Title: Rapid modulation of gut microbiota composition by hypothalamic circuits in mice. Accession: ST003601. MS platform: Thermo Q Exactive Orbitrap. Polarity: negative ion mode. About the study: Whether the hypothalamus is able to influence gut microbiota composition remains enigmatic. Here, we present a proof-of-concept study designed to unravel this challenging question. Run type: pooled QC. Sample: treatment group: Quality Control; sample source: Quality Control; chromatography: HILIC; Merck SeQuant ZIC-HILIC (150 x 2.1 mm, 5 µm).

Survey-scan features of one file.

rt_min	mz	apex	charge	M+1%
13.60	91.004	2.3e8	1	2
13.60	80.975	1.8e6	-	-
13.71	231.932	1.5e6	-	-
13.76	91.004	1.9e8	-	-
13.81	89.025	4.8e6	-	-
13.81	112.053	3.4e6	-	-
13.81	91.001	1.4e6	-	-
13.92	61.988	5.2e6	-	-
13.98	191.068	1.4e6	-	-
14.03	61.988	6.1e6	-	-
14.03	89.025	4.8e6	-	-
14.03	112.053	3.7e6	1	5
14.19	91.004	2.1e8	-	-
14.30	112.053	2.9e6	-	-
14.35	89.025	5.3e6	-	-
14.40	146.967	3.9e6	-	-
14.46	61.988	5.6e6	-	-
14.56	117.021	1.4e6	-	-
14.67	228.065	1.8e7	1	6
14.67	168.044	2.7e6	1	4
14.78	61.988	2.9e6	-	-
14.89	146.967	9.5e5	-	-
15.05	194.928	4.4e7	-	-
15.05	96.961	1.7e7	-	-
15.05	196.924	3.8e6	-	-
15.05	245.984	2.3e6	1	4
15.05	80.975	2.1e6	-	-
15.10	216.910	9.3e5	-	-
15.21	89.025	5.7e6	-	-
15.21	117.021	3.4e6	1	5
15.21	111.021	2.6e6	1	4
15.21	82.972	2.2e6	-	-
15.21	231.932	1.6e6	-	-
15.21	207.052	1.4e6	1	7
15.21	195.052	1.3e6	-	-
15.21	197.809	1.2e6	-	-
15.21	130.089	1.2e6	-	-
15.21	209.067	9.8e5	-	-
15.26	134.048	9.0e5	1	9
15.32	91.004	2.2e8	1	0
15.32	61.988	6.4e6	-	-
15.37	128.037	7.2e6	1	5
15.58	128.037	7.6e6	-	-
15.58	93.009	2.3e6	-	-
15.69	160.843	2.8e6	-	-
15.69	162.840	2.6e6	1	2
15.69	187.862	2.4e6	1	2
15.74	61.988	6.4e6	-	-
15.91	91.004	2.3e8	1	2
16.12	91.004	2.2e8	-	-
16.17	154.063	1.3e7	1	7
16.17	163.075	4.4e6	-	-
16.17	217.058	2.0e6	1	6
16.50	173.105	7.3e6	1	6
16.50	183.113	9.1e5	-	-
16.60	91.004	2.2e8	1	2
16.60	128.037	6.1e6	-	-
16.71	162.840	1.1e6	-	-
16.77	61.988	6.3e6	-	-
16.77	146.967	6.1e6	-	-
16.77	187.862	1.8e6	-	-
16.77	112.053	1.4e6	-	-
16.77	160.843	1.3e6	-	-
16.77	189.859	9.8e5	-	-
17.08	89.025	5.4e6	-	-
17.08	112.053	1.4e6	-	-
17.19	91.002	1.7e6	-	-
17.25	128.037	4.9e6	-	-
17.41	91.002	1.6e6	-	-
17.46	91.004	2.2e8	-	-
17.51	61.988	6.2e6	-	-
17.62	92.008	5.1e6	-	-
18.05	128.037	4.6e6	-	-
18.21	91.004	2.3e8	1	2
18.27	89.025	5.2e6	-	-
18.53	128.037	3.6e6	-	-
18.69	93.009	2.1e6	-	-
18.91	91.004	2.3e8	1	2
19.07	93.009	2.2e6	1	3
19.28	160.843	3.9e6	-	-
19.28	162.840	3.6e6	-	-
19.34	214.881	3.8e6	-	-
19.34	216.877	1.2e6	-	-
19.50	128.037	6.0e6	-	-
19.71	89.025	5.2e6	-	-
19.76	92.008	5.4e6	-	-
19.76	61.988	5.3e6	-	-
19.76	189.859	5.3e6	1	3
19.82	91.007	1.8e6	1	6
19.87	146.967	7.9e6	-	-
19.92	91.004	2.4e8	1	0
19.92	128.037	4.3e6	-	-
20.19	160.843	5.3e6	-	-
20.25	91.004	2.4e8	-	-
20.25	128.037	6.0e6	-	-
20.51	174.957	3.0e6	1	4
20.78	128.037	4.4e6	-	-
20.78	93.009	2.4e6	-	-
20.94	91.002	1.5e6	-	-
21.15	89.025	5.4e6	-	-
21.15	61.988	5.3e6	-	-
21.15	91.002	1.8e6	-	-
21.37	91.004	2.4e8	-	-
21.53	91.004	2.2e8	-	-
21.53	128.037	3.9e6	-	-
21.80	61.988	5.8e6	-	-
21.96	61.988	5.3e6	-	-
22.33	160.843	5.1e6	-	-
22.49	91.004	2.4e8	-	-
22.49	162.840	5.1e6	-	-
22.49	93.009	2.5e6	-	-
22.49	164.837	1.7e6	-	-
22.49	80.975	1.2e6	-	-
22.76	91.001	1.8e6	-	-
22.81	92.008	5.5e6	-	-
23.08	128.037	5.1e6	-	-
23.24	146.967	9.0e6	-	-
23.24	89.025	5.1e6	-	-
23.29	61.988	5.6e6	-	-
23.45	91.002	1.7e6	-	-
23.50	92.008	5.5e6	-	-
23.66	128.037	4.2e6	-	-
23.77	91.004	2.3e8	-	-
23.93	243.899	1.9e6	-	-
24.09	91.004	2.2e8	-	-
24.09	61.988	5.6e6	-	-
24.25	91.001	1.7e6	-	-
24.36	61.988	5.7e6	-	-
24.36	89.025	5.2e6	-	-
24.68	91.004	2.4e8	-	-
24.73	128.037	5.3e6	-	-
24.89	128.037	4.1e6	-	-
25.05	189.859	8.9e6	1	3
25.10	214.881	7.3e6	1	3
25.10	61.988	6.0e6	-	-
25.10	241.899	1.5e6	-	-
25.10	159.880	1.2e6	-	-
25.16	91.004	2.2e8	-	-
25.16	128.037	3.6e6	-	-
25.37	146.967	9.6e6	-	-
25.43	91.004	2.2e8	-	-
25.48	128.037	4.7e6	-	-
25.69	187.862	1.4e7	-	-
25.80	128.037	7.3e6	-	-
25.96	91.004	1.9e8	1	3
25.96	191.856	1.3e6	-	-
25.96	185.867	9.0e5	-	-
26.01	129.977	9.4e5	-	-
26.07	91.004	2.1e8	1	2
26.39	162.840	6.0e6	1	3
26.49	257.819	1.6e6	-	-
26.49	255.822	1.6e6	-	-
26.60	91.004	1.9e8	-	-
26.60	128.037	5.0e6	-	-
26.81	160.843	6.0e6	-	-
26.81	89.025	3.7e6	-	-
26.87	61.988	8.0e6	-	-
26.92	91.004	1.7e8	1	0
27.08	146.967	1.3e7	-	-
27.08	164.837	1.7e6	1	3
27.24	91.002	1.3e6	-	-
27.35	92.008	4.2e6	-	-
27.46	128.037	5.4e6	-	-
27.56	91.004	1.6e8	-	-
27.67	61.988	9.5e6	-	-
28.04	133.016	1.0e6	-	-
28.10	91.004	1.5e8	-	-
28.15	91.004	1.3e8	-	-
28.26	86.000	8.6e5	-	-
28.37	80.975	8.5e5	-	-
28.42	91.001	1.0e6	-	-
28.42	86.000	9.3e5	-	-
28.53	61.988	1.1e7	1	0
28.58	80.975	8.7e5	-	-
28.64	146.967	1.2e7	-	-
28.64	128.037	2.5e6	-	-
28.85	91.002	1.0e6	-	-
28.90	86.000	1.0e6	-	-
28.96	91.004	1.3e8	-	-
28.96	61.988	1.1e7	-	-
29.06	68.996	8.4e5	-	-
29.12	121.945	1.1e6	-	-
29.17	80.975	1.0e6	-	-
29.33	86.000	1.1e6	-	-
29.33	68.996	8.7e5	-	-
29.38	61.988	1.1e7	1	0
29.49	91.004	1.0e8	-	-
29.49	121.945	1.1e6	-	-
29.54	146.967	1.0e7	-	-
29.70	80.975	1.1e6	-	-
29.70	121.945	1.0e6	-	-
29.75	86.000	1.2e6	-	-
29.81	61.988	9.9e6	-	-
29.81	149.996	4.9e6	-	-
29.91	86.000	1.3e6	-	-
30.13	89.025	1.8e6	-	-
30.19	91.004	8.4e7	-	-
30.19	68.996	9.7e5	-	-
30.35	128.037	2.0e6	-	-
30.35	86.000	1.5e6	-	-
30.35	80.975	1.3e6	-	-
30.35	92.929	8.4e5	-	-
30.51	91.004	7.7e7	1	2
30.56	128.037	1.8e6	-	-
30.56	86.000	1.5e6	-	-
30.61	68.996	9.9e5	-	-
30.72	149.996	5.6e6	-	-
30.78	146.967	7.5e6	-	-
30.78	80.975	1.3e6	1	2
30.78	121.945	1.0e6	-	-
30.99	91.004	8.1e7	-	-
31.04	149.996	5.6e6	-	-
31.04	68.996	9.5e5	-	-
31.15	92.008	1.9e6	-	-
31.15	86.000	1.5e6	1	2
31.21	80.975	1.2e6	-	-
31.21	126.937	1.1e6	-	-
31.31	132.869	8.5e5	-	-
31.58	61.988	9.3e6	-	-
31.80	91.004	7.8e7	1	2
31.80	146.967	7.7e6	-	-
31.80	80.975	1.3e6	-	-
32.02	128.037	1.8e6	-	-
32.02	133.016	1.5e6	-	-
32.07	132.869	9.4e5	-	-
32.12	86.000	1.5e6	-	-
32.23	61.988	9.6e6	-	-
32.29	146.967	8.1e6	-	-
32.34	149.996	5.8e6	-	-
32.34	89.025	1.3e6	-	-
32.45	128.037	1.8e6	-	-
32.61	61.988	9.1e6	-	-
32.83	92.008	1.9e6	-	-
